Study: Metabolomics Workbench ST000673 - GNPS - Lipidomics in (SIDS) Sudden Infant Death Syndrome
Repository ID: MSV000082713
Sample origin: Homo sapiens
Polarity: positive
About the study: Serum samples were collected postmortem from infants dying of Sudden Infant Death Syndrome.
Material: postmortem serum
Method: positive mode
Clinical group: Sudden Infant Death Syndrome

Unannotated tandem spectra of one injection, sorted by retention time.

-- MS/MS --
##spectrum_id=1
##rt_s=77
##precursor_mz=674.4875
m=614.1807 h=100
m=616.1744 h=39
m=657.3837 h=18
m=674.4890 h=30

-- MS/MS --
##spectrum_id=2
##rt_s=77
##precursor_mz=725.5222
m=89.0604 h=3
m=117.0893 h=1
m=145.1173 h=2
m=159.1376 h=2
m=191.1215 h=1
m=203.1612 h=2
m=249.1760 h=1
m=285.7166 h=1
m=299.7329 h=1
m=543.3124 h=2
m=567.3046 h=2
m=605.2685 h=2
m=628.4957 h=4
m=640.4013 h=5
m=665.2958 h=5
m=708.4914 h=1
m=717.0037 h=6
m=725.5200 h=100

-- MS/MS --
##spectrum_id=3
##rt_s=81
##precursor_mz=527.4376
m=59.0641 h=24
m=62.0618 h=6
m=113.0937 h=4
m=113.1038 h=4
m=219.1653 h=4
m=312.2366 h=9
m=338.2757 h=7
m=355.2868 h=4
m=385.2750 h=17
m=386.2798 h=100
m=423.2689 h=5
m=424.2472 h=11
m=468.2789 h=41
m=474.3676 h=4
m=492.3985 h=6
m=509.2872 h=69
m=510.3909 h=6
m=527.4397 h=99

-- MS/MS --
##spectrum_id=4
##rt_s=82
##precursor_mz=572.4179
m=88.1134 h=10
m=184.0727 h=100
m=555.3544 h=4
m=572.4176 h=35

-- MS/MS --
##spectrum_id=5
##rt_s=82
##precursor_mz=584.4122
m=100.1134 h=10
m=104.1090 h=2
m=393.3493 h=2
m=405.3653 h=1
m=463.2168 h=2
m=503.4067 h=1
m=521.4197 h=6
m=525.2225 h=4
m=525.2491 h=2
m=531.4344 h=5
m=539.4333 h=2
m=542.3185 h=2
m=549.4476 h=18
m=566.3546 h=1
m=566.3848 h=9
m=567.3578 h=2
m=567.4469 h=2
m=584.4139 h=100

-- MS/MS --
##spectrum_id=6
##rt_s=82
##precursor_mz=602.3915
m=184.0736 h=11
m=526.3228 h=5
m=542.3170 h=4
m=544.3398 h=100
m=585.3599 h=3
m=602.3972 h=29

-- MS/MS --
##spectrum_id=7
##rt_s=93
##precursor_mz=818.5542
m=257.1737 h=3
m=343.2463 h=3
m=427.2659 h=3
m=492.3694 h=2
m=499.3303 h=2
m=513.3372 h=2
m=518.3235 h=8
m=527.3547 h=9
m=541.3690 h=2
m=613.4232 h=2
m=616.1689 h=2
m=697.4532 h=6
m=725.4855 h=2
m=783.5235 h=49
m=801.5435 h=10
m=818.5601 h=100

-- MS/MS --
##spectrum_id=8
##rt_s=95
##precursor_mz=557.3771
m=59.0640 h=7
m=89.0617 h=5
m=133.0862 h=11
m=177.1116 h=6
m=371.2258 h=21
m=372.2297 h=28
m=380.2870 h=4
m=392.3588 h=10
m=468.3953 h=5
m=486.4030 h=7
m=504.4105 h=29
m=522.4221 h=100
m=540.4313 h=44
m=557.3712 h=23

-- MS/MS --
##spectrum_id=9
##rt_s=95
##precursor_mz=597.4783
m=59.0636 h=17
m=99.0917 h=3
m=104.1077 h=7
m=184.0728 h=22
m=185.0776 h=3
m=334.1685 h=6
m=496.3427 h=100
m=497.3463 h=10
m=498.3530 h=16
m=535.2870 h=10
m=537.3160 h=6
m=579.4297 h=5
m=580.1733 h=5

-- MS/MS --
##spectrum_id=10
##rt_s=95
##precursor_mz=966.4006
m=459.2468 h=3
m=496.3368 h=2
m=518.3195 h=36
m=519.3248 h=10
m=520.3302 h=6
m=521.1378 h=2
m=594.1675 h=7
m=638.1586 h=56
m=656.1705 h=6
m=966.3963 h=100

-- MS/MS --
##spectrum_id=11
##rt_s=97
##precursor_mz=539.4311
m=280.2368 h=6
m=358.2915 h=6
m=361.2968 h=5
m=371.2823 h=5
m=375.3607 h=8
m=388.3310 h=5
m=391.3575 h=28
m=392.3622 h=30
m=394.3029 h=7
m=408.3196 h=8
m=468.3916 h=25
m=485.3923 h=5
m=486.4045 h=35
m=503.4060 h=42
m=504.4117 h=96
m=521.4201 h=94
m=522.4224 h=100
m=539.4337 h=60

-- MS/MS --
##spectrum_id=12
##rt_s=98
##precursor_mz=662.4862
m=257.1751 h=6
m=285.2022 h=7
m=343.2486 h=17
m=371.2802 h=13
m=455.2995 h=7
m=541.3724 h=47
m=617.1735 h=3
m=627.4433 h=100
m=645.4563 h=30
m=662.4835 h=60

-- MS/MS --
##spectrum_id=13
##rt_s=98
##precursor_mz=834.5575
m=287.1841 h=3
m=315.2176 h=4
m=485.3104 h=5
m=513.3409 h=3
m=518.3193 h=2
m=543.3528 h=4
m=571.3848 h=4
m=635.3823 h=3
m=713.4488 h=6
m=741.4758 h=13
m=799.5196 h=59
m=834.5630 h=100

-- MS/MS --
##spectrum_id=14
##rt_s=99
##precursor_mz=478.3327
m=165.0299 h=2
m=183.0414 h=3
m=223.0480 h=3
m=229.0021 h=11
m=230.0037 h=4
m=321.0302 h=3
m=337.2672 h=2
m=377.0911 h=4
m=380.1130 h=2
m=405.1196 h=6
m=419.2494 h=4
m=419.2668 h=2
m=433.1563 h=7
m=435.1775 h=3
m=436.1736 h=24
m=443.3474 h=3
m=461.1830 h=35
m=478.3261 h=100

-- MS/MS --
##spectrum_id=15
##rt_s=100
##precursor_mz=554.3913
m=184.0732 h=13
m=478.3294 h=7
m=496.3393 h=100
m=554.3906 h=14

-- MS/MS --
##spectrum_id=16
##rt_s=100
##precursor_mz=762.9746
m=104.1066 h=3
m=177.1093 h=1
m=431.1802 h=1
m=459.2393 h=1
m=478.3238 h=1
m=478.3332 h=1
m=485.7717 h=1
m=496.3356 h=1
m=515.3146 h=6
m=515.8180 h=1
m=616.1771 h=16
m=703.2175 h=1
m=703.2633 h=1
m=762.9792 h=100

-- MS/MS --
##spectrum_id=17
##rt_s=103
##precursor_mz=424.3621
m=89.0610 h=14
m=133.0858 h=23
m=155.0104 h=4
m=177.1120 h=6
m=239.1488 h=100
m=407.2560 h=11
m=407.3368 h=55

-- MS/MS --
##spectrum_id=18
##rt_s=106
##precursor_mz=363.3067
m=59.0634 h=3
m=89.0598 h=7
m=133.0808 h=5
m=195.1209 h=17
m=251.0474 h=20
m=280.1542 h=8
m=281.1848 h=4
m=303.2192 h=100
m=304.2259 h=8
m=321.1997 h=6
m=322.2063 h=6
m=322.2321 h=5
m=345.2086 h=4

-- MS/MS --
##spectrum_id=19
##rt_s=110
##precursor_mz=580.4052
m=184.0725 h=12
m=504.3459 h=6
m=522.3560 h=100
m=580.4057 h=24

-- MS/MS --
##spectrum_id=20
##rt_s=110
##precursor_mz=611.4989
m=184.0700 h=6
m=325.2068 h=5
m=356.0747 h=7
m=404.3551 h=8
m=436.3492 h=6
m=446.3791 h=6
m=448.3457 h=6
m=460.3808 h=4
m=482.3460 h=6
m=506.3559 h=5
m=522.3449 h=7
m=524.3605 h=24
m=540.4490 h=12
m=551.2894 h=6
m=558.4598 h=48
m=576.4727 h=100
m=593.4207 h=7
m=594.4793 h=67

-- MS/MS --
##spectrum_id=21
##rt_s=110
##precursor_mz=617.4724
m=498.1483 h=4
m=499.1556 h=7
m=535.3204 h=3
m=557.1650 h=2
m=557.3599 h=1
m=558.1656 h=28
m=558.2801 h=2
m=599.4638 h=7
m=600.3858 h=3
m=617.4758 h=100

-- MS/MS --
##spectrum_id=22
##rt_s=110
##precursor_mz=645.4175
m=133.0860 h=3
m=177.1090 h=2
m=305.2173 h=5
m=365.1818 h=4
m=459.2776 h=4
m=461.3130 h=3
m=462.3312 h=3
m=541.3752 h=4
m=544.3422 h=2
m=585.2963 h=3
m=585.3743 h=4
m=585.4700 h=4
m=586.2946 h=7
m=587.4250 h=3
m=613.4577 h=2
m=627.4639 h=3
m=628.4604 h=2
m=645.4155 h=100

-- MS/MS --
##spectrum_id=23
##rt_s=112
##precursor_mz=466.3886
m=189.1657 h=5
m=207.1729 h=5
m=235.1465 h=4
m=236.1504 h=6
m=279.2290 h=12
m=299.2580 h=4
m=305.2496 h=4
m=319.2624 h=4
m=332.1512 h=5
m=333.2811 h=4
m=385.3484 h=7
m=389.3423 h=18
m=395.3311 h=14
m=403.3574 h=95
m=413.3414 h=83
m=431.3524 h=91
m=449.3617 h=100
m=466.3839 h=59

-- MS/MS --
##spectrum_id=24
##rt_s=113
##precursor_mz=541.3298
m=219.1755 h=18
m=281.2494 h=11
m=299.2590 h=5
m=317.2637 h=11
m=452.3890 h=5
m=460.4189 h=5
m=470.3945 h=5
m=470.4136 h=13
m=487.4101 h=6
m=488.4203 h=20
m=504.3450 h=11
m=505.4279 h=18
m=506.4242 h=49
m=523.4175 h=7
m=523.4444 h=13
m=524.3402 h=5
m=524.4381 h=35
m=541.3357 h=100

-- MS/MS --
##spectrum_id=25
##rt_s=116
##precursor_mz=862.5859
m=257.1750 h=2
m=315.2166 h=6
m=343.2487 h=3
m=427.2683 h=3
m=485.3116 h=5
m=513.3422 h=10
m=532.3387 h=17
m=571.3837 h=9
m=599.4091 h=2
m=741.4780 h=12
m=769.5113 h=13
m=827.5511 h=69
m=845.5606 h=4
m=862.5898 h=100

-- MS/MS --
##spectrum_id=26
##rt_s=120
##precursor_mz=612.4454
m=100.1136 h=5
m=185.1152 h=4
m=375.3638 h=6
m=391.3568 h=10
m=405.3749 h=6
m=435.3474 h=11
m=510.3527 h=3
m=559.4734 h=33
m=577.4826 h=100
m=595.4929 h=53
m=612.4453 h=61

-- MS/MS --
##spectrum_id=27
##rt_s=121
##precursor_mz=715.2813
m=611.1580 h=5
m=614.1846 h=6
m=616.1785 h=100
m=655.1334 h=19
m=715.2836 h=8

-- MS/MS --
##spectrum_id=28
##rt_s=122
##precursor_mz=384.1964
m=121.0640 h=6
m=162.1027 h=5
m=163.1124 h=4
m=233.1899 h=100
m=272.0713 h=10
m=384.2002 h=37

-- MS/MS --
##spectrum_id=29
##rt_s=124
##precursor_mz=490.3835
m=147.0205 h=14
m=148.0200 h=4
m=199.1730 h=10
m=227.2012 h=10
m=241.0583 h=4
m=242.0674 h=5
m=315.2139 h=11
m=321.0278 h=32
m=322.0317 h=23
m=377.0886 h=53
m=378.0960 h=93
m=433.1510 h=14
m=434.1566 h=93
m=437.3299 h=4
m=455.3356 h=45
m=473.3512 h=19
m=490.3872 h=100

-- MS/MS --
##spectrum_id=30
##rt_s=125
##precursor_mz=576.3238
m=88.0764 h=1
m=88.1137 h=20
m=119.0856 h=7
m=133.0647 h=2
m=235.1472 h=1
m=263.1271 h=3
m=307.1198 h=1
m=397.2004 h=3
m=411.1797 h=1
m=433.1505 h=2
m=520.3400 h=1
m=531.2715 h=20
m=576.3225 h=100

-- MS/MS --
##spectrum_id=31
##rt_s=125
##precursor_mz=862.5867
m=315.2171 h=5
m=343.2473 h=4
m=427.2689 h=3
m=485.3036 h=4
m=513.3412 h=10
m=532.3354 h=10
m=571.3861 h=6
m=741.4701 h=9
m=769.5102 h=14
m=826.5352 h=3
m=827.5479 h=81
m=827.6157 h=3
m=862.5894 h=100

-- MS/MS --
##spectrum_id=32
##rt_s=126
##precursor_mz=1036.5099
m=119.0866 h=4
m=397.2026 h=6
m=411.1788 h=3
m=506.3625 h=5
m=531.2737 h=100
m=547.2693 h=3
m=548.2999 h=45
m=1036.5089 h=41

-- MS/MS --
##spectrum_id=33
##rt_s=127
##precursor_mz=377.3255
m=147.0210 h=19
m=175.0129 h=4
m=195.1249 h=4
m=223.0525 h=4
m=241.0612 h=4
m=295.1941 h=100
m=313.2111 h=4
m=321.0285 h=34
m=336.2237 h=15

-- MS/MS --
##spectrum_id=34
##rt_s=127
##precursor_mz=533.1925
m=161.0960 h=12
m=175.1119 h=6
m=231.1743 h=29
m=382.1834 h=100
m=473.2663 h=6
m=474.2664 h=28
m=533.1926 h=64

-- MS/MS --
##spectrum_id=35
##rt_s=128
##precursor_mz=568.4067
m=184.0728 h=20
m=417.1621 h=4
m=492.3470 h=7
m=497.4370 h=3
m=509.2578 h=3
m=510.3557 h=100
m=515.4424 h=10
m=533.2239 h=9
m=533.4546 h=26
m=551.2301 h=6
m=551.4622 h=8
m=568.4043 h=59

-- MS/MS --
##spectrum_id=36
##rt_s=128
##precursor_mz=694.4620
m=184.0726 h=17
m=377.1976 h=2
m=573.4127 h=2
m=574.4219 h=9
m=579.5375 h=7
m=633.4376 h=2
m=634.1603 h=1
m=634.4394 h=33
m=694.4661 h=100

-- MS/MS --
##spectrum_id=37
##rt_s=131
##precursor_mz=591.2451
m=59.0631 h=16
m=289.1492 h=1
m=339.2503 h=3
m=513.3186 h=1
m=531.3287 h=1
m=532.2753 h=1
m=533.3508 h=1
m=538.4376 h=1
m=556.4353 h=1
m=559.4047 h=1
m=573.4549 h=1
m=574.4512 h=2
m=589.3555 h=1
m=589.4572 h=1
m=591.2451 h=100

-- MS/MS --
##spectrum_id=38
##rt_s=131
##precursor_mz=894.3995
m=521.1368 h=7
m=594.1661 h=12
m=638.1571 h=89
m=656.1683 h=11
m=894.3976 h=100

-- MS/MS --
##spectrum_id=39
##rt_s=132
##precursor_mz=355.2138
m=295.1952 h=100
m=313.2073 h=3
m=355.2175 h=13

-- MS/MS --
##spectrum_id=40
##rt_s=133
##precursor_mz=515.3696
m=199.1613 h=1
m=247.1664 h=16
m=265.1753 h=21
m=273.1832 h=15
m=291.1935 h=5
m=293.2050 h=1
m=411.1609 h=1
m=434.4038 h=2
m=444.4011 h=2
m=452.4182 h=1
m=456.3054 h=2
m=462.4012 h=1
m=480.3524 h=1
m=497.3484 h=1
m=498.4202 h=2
m=513.7249 h=1
m=515.3705 h=100

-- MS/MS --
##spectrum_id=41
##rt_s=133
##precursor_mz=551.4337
m=161.0953 h=4
m=231.1741 h=11
m=232.1768 h=10
m=295.1944 h=20
m=382.1844 h=23
m=383.1875 h=68
m=534.1961 h=100
m=551.4333 h=17

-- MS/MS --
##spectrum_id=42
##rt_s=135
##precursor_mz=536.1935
m=161.0936 h=9
m=184.0719 h=19
m=231.1754 h=16
m=232.1789 h=18
m=279.2268 h=14
m=281.0532 h=10
m=347.2962 h=25
m=383.1873 h=47
m=383.2975 h=8
m=384.1835 h=42
m=385.1839 h=50
m=405.2958 h=8
m=419.3159 h=15
m=465.3576 h=15
m=483.4016 h=8
m=501.3921 h=45
m=519.4008 h=100
m=536.1962 h=96

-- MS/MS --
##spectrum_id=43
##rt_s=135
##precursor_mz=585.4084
m=59.0633 h=20
m=89.0599 h=11
m=133.0870 h=21
m=134.0887 h=8
m=177.1133 h=11
m=222.1363 h=4
m=283.1748 h=6
m=284.1795 h=5
m=327.2030 h=6
m=371.2264 h=57
m=372.2319 h=64
m=465.3332 h=20
m=532.4499 h=4
m=550.4560 h=9
m=567.4186 h=4
m=568.4600 h=26
m=583.6202 h=3
m=585.4048 h=100

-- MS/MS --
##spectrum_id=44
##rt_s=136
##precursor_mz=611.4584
m=171.1001 h=6
m=184.0706 h=17
m=263.2383 h=5
m=279.2318 h=8
m=280.2321 h=8
m=281.2489 h=9
m=295.1938 h=73
m=355.2224 h=9
m=400.3293 h=5
m=403.3595 h=5
m=404.3609 h=20
m=524.3711 h=48
m=551.4384 h=57
m=558.4609 h=36
m=576.4684 h=100
m=593.4318 h=5
m=593.4757 h=12
m=594.4798 h=99

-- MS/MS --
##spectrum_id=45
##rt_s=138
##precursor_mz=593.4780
m=280.2393 h=2
m=295.2227 h=2
m=355.2856 h=1
m=389.3389 h=6
m=390.3417 h=3
m=391.3566 h=3
m=403.3586 h=4
m=404.3656 h=2
m=461.3698 h=2
m=462.3668 h=2
m=522.4504 h=2
m=533.3627 h=7
m=540.4464 h=4
m=557.4487 h=8
m=558.4593 h=29
m=575.4680 h=22
m=576.4707 h=32
m=593.4697 h=100

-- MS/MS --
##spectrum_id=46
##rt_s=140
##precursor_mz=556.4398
m=89.0621 h=4
m=133.0844 h=5
m=177.1098 h=4
m=283.1939 h=3
m=371.2271 h=30
m=404.1665 h=3
m=405.1641 h=12
m=422.2072 h=3
m=493.3305 h=3
m=497.2985 h=12
m=497.3225 h=3
m=503.4034 h=6
m=515.3434 h=11
m=521.4159 h=10
m=521.4370 h=4
m=539.3592 h=37
m=539.4286 h=19
m=556.4360 h=100

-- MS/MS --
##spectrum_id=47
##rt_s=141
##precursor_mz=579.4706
m=59.0622 h=6
m=135.1187 h=2
m=184.0685 h=2
m=295.2138 h=2
m=305.2428 h=2
m=319.1913 h=2
m=525.3701 h=2
m=525.4510 h=4
m=526.4610 h=3
m=538.3248 h=2
m=543.4604 h=7
m=544.4371 h=7
m=561.4463 h=4
m=561.4693 h=11
m=562.4040 h=2
m=562.4447 h=6
m=562.5948 h=2
m=579.4786 h=100

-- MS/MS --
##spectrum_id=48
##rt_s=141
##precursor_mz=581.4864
m=59.0641 h=11
m=184.0692 h=2
m=251.2002 h=3
m=327.2349 h=3
m=369.3525 h=9
m=370.3536 h=24
m=521.2874 h=3
m=521.3408 h=6
m=523.3538 h=2
m=539.3290 h=3
m=545.3516 h=4
m=545.3823 h=2
m=546.4785 h=3
m=563.4002 h=3
m=563.4326 h=4
m=563.4622 h=4
m=564.4370 h=4
m=581.4848 h=100

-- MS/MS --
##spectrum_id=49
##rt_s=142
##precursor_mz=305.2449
m=59.0651 h=2
m=112.1171 h=1
m=113.0546 h=2
m=206.1234 h=1
m=228.1252 h=1
m=245.2263 h=1
m=263.1435 h=5
m=288.1418 h=2
m=288.1641 h=1
m=305.2422 h=100

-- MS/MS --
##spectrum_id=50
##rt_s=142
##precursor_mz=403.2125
m=321.2109 h=77
m=343.2001 h=6
m=343.2164 h=3
m=362.2393 h=10
m=368.3389 h=3
m=403.2127 h=100

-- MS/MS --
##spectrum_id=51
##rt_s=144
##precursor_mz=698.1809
m=521.1417 h=11
m=594.1679 h=20
m=638.1574 h=100
m=639.3633 h=4
m=656.1708 h=10
m=698.1797 h=45

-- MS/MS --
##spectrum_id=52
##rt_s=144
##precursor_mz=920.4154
m=521.1390 h=5
m=594.1693 h=10
m=638.1581 h=77
m=656.1690 h=8
m=920.4143 h=100

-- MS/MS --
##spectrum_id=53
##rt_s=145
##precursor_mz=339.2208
m=98.9737 h=5
m=147.1146 h=4
m=149.1261 h=4
m=175.1125 h=3
m=213.1451 h=3
m=219.0186 h=8
m=256.1211 h=5
m=283.1687 h=25
m=321.2115 h=100
m=321.2772 h=6
m=322.2441 h=3

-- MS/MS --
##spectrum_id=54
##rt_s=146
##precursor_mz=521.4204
m=147.0201 h=4
m=321.0261 h=8
m=322.0296 h=6
m=349.3146 h=5
m=371.2923 h=7
m=377.0900 h=17
m=378.0924 h=26
m=391.3567 h=9
m=407.3192 h=9
m=434.1604 h=22
m=467.3943 h=4
m=485.4006 h=12
m=486.3972 h=4
m=503.3177 h=4
m=503.4038 h=24
m=504.2362 h=42
m=504.4112 h=18
m=521.4147 h=100

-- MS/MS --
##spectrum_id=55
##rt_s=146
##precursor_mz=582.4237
m=184.0735 h=11
m=506.3612 h=7
m=524.3722 h=100
m=582.4252 h=13

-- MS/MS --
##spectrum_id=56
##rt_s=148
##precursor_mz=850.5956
m=214.1527 h=3
m=465.2305 h=15
m=487.2849 h=13
m=524.3766 h=9
m=546.3520 h=76
m=547.3596 h=3
m=568.3285 h=5
m=659.2776 h=5
m=850.5911 h=100

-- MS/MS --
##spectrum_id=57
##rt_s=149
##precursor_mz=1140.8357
m=487.2816 h=5
m=546.3525 h=100
m=1140.8369 h=82

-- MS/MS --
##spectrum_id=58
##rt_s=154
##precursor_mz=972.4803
m=546.3547 h=3
m=581.2427 h=15
m=637.3062 h=100
m=638.3086 h=8
m=654.3319 h=28
m=972.4796 h=22

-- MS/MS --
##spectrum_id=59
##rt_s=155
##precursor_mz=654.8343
m=337.0241 h=4
m=393.0864 h=4
m=525.1802 h=13
m=526.1838 h=7
m=581.2428 h=46
m=582.2467 h=31
m=637.3044 h=90
m=638.3085 h=100

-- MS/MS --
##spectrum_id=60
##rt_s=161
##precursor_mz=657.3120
m=557.1656 h=4
m=583.2445 h=4
m=584.2535 h=15
m=616.1760 h=100
m=640.3151 h=62

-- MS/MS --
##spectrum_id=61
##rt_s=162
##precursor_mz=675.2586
m=571.1644 h=2
m=571.1984 h=2
m=614.1826 h=6
m=615.1832 h=73
m=615.4241 h=3
m=616.1763 h=46
m=617.1816 h=24
m=639.4542 h=3
m=675.2620 h=100

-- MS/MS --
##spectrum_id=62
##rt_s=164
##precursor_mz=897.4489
m=616.1768 h=100
m=897.4468 h=31

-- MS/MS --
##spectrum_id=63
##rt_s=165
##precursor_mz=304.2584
m=69.0334 h=3
m=88.1148 h=2
m=109.0612 h=2
m=111.1150 h=6
m=113.0615 h=35
m=114.0595 h=1
m=159.0321 h=2
m=178.0648 h=4
m=199.1739 h=2
m=219.0550 h=2
m=262.1177 h=2
m=262.9788 h=4
m=263.0875 h=2
m=269.1776 h=4
m=287.1445 h=5
m=287.1568 h=7
m=287.2157 h=4
m=304.2624 h=100

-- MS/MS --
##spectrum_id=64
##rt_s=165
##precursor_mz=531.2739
m=119.0861 h=57
m=133.0654 h=12
m=235.1471 h=3
m=243.1013 h=2
m=263.1278 h=10
m=307.1160 h=5
m=397.2010 h=10
m=411.1852 h=7
m=531.2745 h=100

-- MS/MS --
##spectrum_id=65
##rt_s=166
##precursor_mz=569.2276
m=93.0739 h=1
m=400.3560 h=2
m=516.4489 h=7
m=516.4635 h=1
m=533.4672 h=1
m=534.4372 h=1
m=534.4604 h=12
m=551.4846 h=3
m=552.4495 h=1
m=552.4630 h=10
m=552.4854 h=1
m=569.2294 h=100

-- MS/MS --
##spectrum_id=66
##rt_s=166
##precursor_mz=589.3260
m=59.0634 h=21
m=589.3250 h=100

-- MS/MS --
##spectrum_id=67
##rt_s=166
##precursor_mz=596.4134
m=137.0608 h=11
m=279.2336 h=3
m=403.3572 h=49
m=427.3647 h=4
m=437.3543 h=4
m=468.3520 h=3
m=525.4672 h=9
m=543.3638 h=10
m=543.4761 h=29
m=560.4882 h=4
m=561.4891 h=98
m=578.4767 h=7
m=578.4965 h=9
m=579.4943 h=28
m=596.4208 h=100

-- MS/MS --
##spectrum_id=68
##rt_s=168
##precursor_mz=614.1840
m=219.2033 h=1
m=220.1744 h=1
m=263.2354 h=4
m=281.2466 h=14
m=299.2575 h=5
m=317.2680 h=11
m=423.3908 h=1
m=429.2262 h=1
m=437.3660 h=1
m=485.2205 h=1
m=489.0568 h=1
m=496.1461 h=1
m=554.2542 h=1
m=555.1676 h=9
m=561.4968 h=3
m=579.4912 h=8
m=597.5006 h=9
m=614.1797 h=100

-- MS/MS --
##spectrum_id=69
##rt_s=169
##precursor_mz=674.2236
m=184.0731 h=5
m=614.1783 h=100
m=616.1730 h=24
m=674.2175 h=5

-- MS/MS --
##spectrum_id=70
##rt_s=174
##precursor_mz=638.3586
m=100.1139 h=10
m=184.0696 h=1
m=483.1962 h=1
m=509.1956 h=2
m=511.3158 h=1
m=526.1761 h=1
m=539.2538 h=12
m=578.1921 h=1
m=578.2991 h=2
m=582.2438 h=6
m=582.2662 h=1
m=594.1724 h=1
m=597.2858 h=1
m=603.4708 h=1
m=621.3069 h=2
m=621.4886 h=1
m=629.9091 h=1
m=638.3597 h=100

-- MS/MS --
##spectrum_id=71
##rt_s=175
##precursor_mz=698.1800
m=521.1402 h=11
m=594.1663 h=20
m=638.1572 h=100
m=656.1697 h=9
m=698.1779 h=50

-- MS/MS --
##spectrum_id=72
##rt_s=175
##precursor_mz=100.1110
m=55.0577 h=91
m=83.0872 h=67
m=100.1131 h=100

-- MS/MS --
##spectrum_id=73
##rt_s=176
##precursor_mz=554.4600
m=89.0620 h=3
m=133.0870 h=5
m=177.1101 h=2
m=207.0327 h=3
m=221.1426 h=2
m=223.0621 h=9
m=266.9981 h=5
m=281.0517 h=7
m=299.2966 h=4
m=327.1998 h=4
m=343.3203 h=2
m=355.0712 h=20
m=371.1021 h=33
m=419.1797 h=3
m=420.1919 h=7
m=537.1485 h=3
m=537.4424 h=39
m=554.4657 h=100

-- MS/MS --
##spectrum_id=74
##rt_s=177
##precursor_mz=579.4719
m=59.0635 h=9
m=119.0842 h=2
m=279.2251 h=2
m=393.2939 h=1
m=458.1886 h=4
m=519.2322 h=2
m=519.2503 h=2
m=525.4595 h=4
m=538.3203 h=1
m=543.4694 h=6
m=561.3487 h=2
m=561.3688 h=2
m=561.4840 h=26
m=562.4478 h=1
m=579.4780 h=100
